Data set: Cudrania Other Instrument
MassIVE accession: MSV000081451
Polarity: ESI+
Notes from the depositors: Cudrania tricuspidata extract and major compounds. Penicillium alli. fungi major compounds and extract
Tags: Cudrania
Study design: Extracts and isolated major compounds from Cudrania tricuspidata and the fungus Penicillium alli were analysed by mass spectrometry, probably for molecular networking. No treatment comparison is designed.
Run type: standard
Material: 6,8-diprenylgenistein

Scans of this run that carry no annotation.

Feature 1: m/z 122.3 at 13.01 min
strong (>30%): 101.9 110.6
medium (5-30%): 80.8 104.0 122.0

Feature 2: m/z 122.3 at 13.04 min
strong (>30%): 101.9 110.7
medium (5-30%): 80.7 104.0 110.1
weak (<5%): 122.2

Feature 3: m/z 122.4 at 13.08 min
strong (>30%): 101.9 110.6
medium (5-30%): 80.8 109.9 122.3

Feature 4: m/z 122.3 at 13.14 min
strong (>30%): 101.9 110.6
medium (5-30%): 80.8 104.0 122.2

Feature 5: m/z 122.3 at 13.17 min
strong (>30%): 80.8 101.9 110.7
medium (5-30%): 104.0 122.1

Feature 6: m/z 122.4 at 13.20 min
strong (>30%): 101.9 110.6
medium (5-30%): 80.8 122.2

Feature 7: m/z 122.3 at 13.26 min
strong (>30%): 101.9 110.6
medium (5-30%): 80.8 104.0 122.0

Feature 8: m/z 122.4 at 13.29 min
strong (>30%): 101.8 110.6
medium (5-30%): 80.8 110.0 122.2
weak (<5%): 104.0

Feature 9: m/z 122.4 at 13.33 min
strong (>30%): 101.9 110.6
medium (5-30%): 80.8 122.2

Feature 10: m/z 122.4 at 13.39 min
strong (>30%): 101.9 110.7
medium (5-30%): 80.8 110.0 122.2

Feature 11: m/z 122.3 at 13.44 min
strong (>30%): 101.9 110.7
medium (5-30%): 80.7 103.9 110.0 122.2
weak (<5%): 104.9

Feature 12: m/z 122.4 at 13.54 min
strong (>30%): 101.9 110.5
medium (5-30%): 80.8 122.2
